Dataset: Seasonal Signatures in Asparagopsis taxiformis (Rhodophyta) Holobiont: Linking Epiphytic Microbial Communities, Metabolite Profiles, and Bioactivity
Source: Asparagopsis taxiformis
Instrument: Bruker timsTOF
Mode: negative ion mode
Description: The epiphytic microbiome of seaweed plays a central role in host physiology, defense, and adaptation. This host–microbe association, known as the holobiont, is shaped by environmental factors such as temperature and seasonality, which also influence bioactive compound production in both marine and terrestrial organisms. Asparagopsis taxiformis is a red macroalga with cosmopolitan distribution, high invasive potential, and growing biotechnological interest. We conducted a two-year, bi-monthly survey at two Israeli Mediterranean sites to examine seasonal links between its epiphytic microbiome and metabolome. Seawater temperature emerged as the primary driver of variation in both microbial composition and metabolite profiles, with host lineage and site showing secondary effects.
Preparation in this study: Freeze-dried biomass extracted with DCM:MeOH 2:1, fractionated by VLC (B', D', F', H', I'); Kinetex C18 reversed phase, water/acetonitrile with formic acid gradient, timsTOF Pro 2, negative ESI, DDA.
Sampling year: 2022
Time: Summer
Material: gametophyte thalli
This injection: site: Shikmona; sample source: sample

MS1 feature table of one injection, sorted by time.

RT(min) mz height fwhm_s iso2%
0.42 178.844 5.6e4 5 -
0.42 180.842 5.3e4 5 -
0.42 286.839 1.1e4 8 -
0.45 224.923 8.7e4 7 -
0.45 222.925 8.6e4 7 -
0.45 253.093 2.0e4 5 -
0.45 118.999 1.1e4 7 -
0.45 137.010 9.5e3 7 -
0.48 274.823 1.4e5 7 -
0.48 276.821 1.3e5 5 -
0.48 177.870 1.2e5 7 -
0.48 182.825 1.0e5 7 -
0.48 160.843 1.0e5 9 -
0.48 222.908 7.2e4 9 -
0.48 220.910 6.9e4 9 -
0.48 179.868 5.7e4 7 -
0.48 175.872 5.5e4 7 -
0.48 272.825 5.2e4 7 -
0.48 322.811 5.2e4 7 -
0.48 180.827 5.1e4 7 -
0.48 162.841 4.9e4 7 -
0.48 184.823 4.8e4 7 -
0.48 158.845 4.8e4 7 -
0.48 278.819 4.5e4 5 -
0.48 204.897 3.5e4 7 -
0.48 230.812 3.4e4 7 -
0.48 281.918 3.2e4 7 -
0.48 257.796 3.0e4 5 -
0.48 259.794 3.0e4 5 -
0.48 268.846 3.0e4 7 -
0.48 199.993 2.9e4 7 -
0.48 247.979 2.9e4 5 -
0.48 201.991 2.8e4 7 -
0.48 324.809 2.8e4 7 -
0.48 320.812 2.7e4 7 -
0.48 223.858 2.3e4 5 -
0.48 225.856 2.3e4 5 -
0.48 284.823 2.2e4 7 -
0.48 132.970 2.2e4 7 -
0.48 226.894 2.0e4 5 -
0.48 240.873 1.6e4 5 -
0.48 238.876 1.6e4 5 -
0.48 124.990 1.6e4 9 -
0.48 194.913 1.6e4 20 -
0.48 238.921 1.2e4 7 -
0.48 115.004 1.2e4 9 -
0.48 286.822 1.2e4 7 -
0.48 282.825 1.2e4 7 -
0.48 208.928 1.1e4 7 -
0.48 206.930 1.1e4 9 -
0.48 292.765 1.0e4 7 -
0.48 240.834 9.6e3 7 -
0.51 172.843 1.5e7 7 49
0.51 170.845 7.6e6 7 -
0.51 216.833 6.3e6 7 53
0.51 126.905 3.7e6 7 -
0.51 214.835 3.2e6 7 -
0.51 262.839 1.0e6 7 49
0.51 244.828 3.5e5 7 -
0.51 128.893 3.1e5 7 -
0.51 220.830 2.8e5 7 -
0.51 242.830 1.8e5 7 -
0.51 246.826 1.7e5 5 -
0.51 348.755 1.5e5 7 -
0.51 350.753 1.4e5 7 34
0.51 262.822 1.4e5 5 -
0.51 264.820 1.3e5 5 -
0.51 434.674 1.2e5 5 -
0.51 418.781 1.1e5 9 103
0.51 344.763 8.5e4 7 -
0.51 342.765 8.0e4 7 -
0.51 432.676 7.8e4 5 -
0.51 436.672 7.8e4 5 -
0.51 268.828 7.3e4 7 -
0.51 466.767 7.3e4 7 -
0.51 130.891 7.2e4 5 -
0.51 346.758 6.8e4 7 -
0.51 296.760 6.7e4 7 -
0.51 298.758 6.3e4 7 -
0.51 538.664 5.9e4 7 -
0.51 270.844 5.5e4 7 -
0.51 218.849 4.9e4 7 -
0.51 204.915 4.9e4 7 -
0.51 206.912 4.8e4 7 -
0.51 390.751 4.6e4 7 -
0.51 536.665 4.3e4 7 -
0.51 416.783 4.1e4 9 -
0.51 540.662 3.9e4 7 -
0.51 270.826 3.7e4 7 -
0.51 266.830 3.6e4 7 -
0.51 422.777 3.6e4 9 -
0.51 202.899 3.6e4 7 -
0.51 468.766 3.4e4 7 -
0.51 464.769 3.3e4 5 -
0.51 292.815 3.2e4 5 -
0.51 290.817 3.2e4 5 -
0.51 308.827 3.2e4 7 -
0.51 304.805 3.2e4 7 -
0.51 228.814 3.2e4 7 -
0.51 340.767 3.0e4 7 -
0.51 310.825 2.9e4 7 -
0.51 164.920 2.9e4 7 -
0.51 294.762 2.8e4 7 -
0.51 272.842 2.7e4 7 -
0.51 166.918 2.7e4 7 -
0.51 160.965 2.6e4 7 -
0.51 344.742 2.6e4 13 -
0.51 388.753 2.5e4 7 -
0.51 392.749 2.5e4 7 -
0.51 176.920 2.5e4 7 -
0.51 178.918 2.5e4 7 -
0.51 340.750 2.4e4 5 -
0.51 306.802 2.3e4 7 -
0.51 438.670 1.9e4 5 -
0.51 219.926 1.9e4 7 108
0.51 486.669 1.8e4 5 -
0.51 271.845 1.8e4 7 -
0.51 224.879 1.7e4 7 -
0.51 324.755 1.7e4 5 -
0.51 192.915 1.6e4 20 -
0.51 302.834 1.5e4 9 -
0.51 320.844 1.5e4 7 -
0.51 188.920 1.4e4 9 -
0.51 326.753 1.4e4 5 -
0.51 447.773 1.4e4 13 -
0.51 234.907 1.3e4 5 -
0.51 340.871 1.3e4 7 -
0.51 190.917 1.3e4 7 -
0.51 414.684 1.3e4 9 -
0.51 222.881 1.3e4 7 -
0.51 184.928 1.2e4 7 -
0.51 218.889 1.2e4 7 -
0.51 150.922 1.2e4 9 -
0.51 458.755 1.2e4 7 -
0.51 148.925 1.1e4 11 -
0.51 542.662 1.1e4 5 -
0.51 400.770 1.1e4 7 -
0.51 182.930 1.1e4 7 -
0.51 342.829 1.1e4 7 -
0.51 478.666 1.1e4 5 -
0.51 608.537 1.1e4 7 -
0.51 610.535 1.0e4 7 -
0.51 322.842 9.8e3 7 -
0.51 460.753 9.5e3 7 -
0.51 464.731 9.2e3 7 -
0.51 120.970 9.2e3 7 -
0.51 338.752 9.1e3 7 -
0.51 162.962 8.9e3 5 -
0.51 318.847 8.8e3 7 -
0.51 304.832 8.7e3 7 -
0.51 328.850 8.6e3 7 -
0.51 300.836 8.6e3 7 -
0.51 412.686 8.3e3 7 -
0.51 484.671 8.2e3 7 -
0.51 392.726 8.2e3 5 -
0.51 416.682 8.1e3 7 -
0.51 316.832 7.7e3 7 -
0.51 332.760 7.6e3 7 -
0.51 462.636 7.5e3 7 -
0.54 380.715 1.1e6 13 -
0.54 366.765 5.3e4 7 -
0.54 368.763 5.1e4 7 -
0.54 348.737 4.8e4 17 -
0.54 346.739 4.8e4 17 -
0.54 399.787 3.6e4 11 -
0.54 401.785 3.5e4 11 29
0.54 444.626 2.2e4 7 -
0.54 181.054 2.1e4 7 -
0.54 103.004 1.9e4 11 -
0.54 364.767 1.8e4 7 -
0.54 346.779 1.7e4 7 -
0.54 442.628 1.6e4 7 -
0.54 446.624 1.6e4 7 -
0.54 370.761 1.5e4 9 -
0.54 416.631 1.4e4 9 -
0.54 397.788 1.1e4 11 -
0.54 402.770 1.1e4 9 -
0.54 246.925 1.0e4 11 -
0.54 248.923 9.8e3 11 -
0.54 394.725 9.8e3 7 -
0.54 418.629 9.7e3 9 -
0.54 326.703 9.6e3 9 -
0.54 492.612 9.2e3 7 -
0.54 490.614 9.2e3 7 -
0.54 414.633 9.1e3 9 -
0.54 404.784 8.4e3 9 -
0.54 408.758 7.5e3 7 -
0.57 278.717 3.5e4 9 -
0.57 280.714 3.4e4 9 -
0.57 236.908 3.0e4 11 -
0.57 238.907 2.6e4 9 -
0.57 334.726 2.3e4 25 -
0.57 332.728 2.2e4 25 -
0.57 258.812 2.1e4 9 -
0.57 216.801 1.8e4 9 -
0.57 276.719 1.2e4 9 -
0.57 282.712 1.1e4 9 -
0.57 256.814 1.1e4 11 -
0.57 142.917 1.0e4 13 -
0.57 260.810 1.0e4 9 -
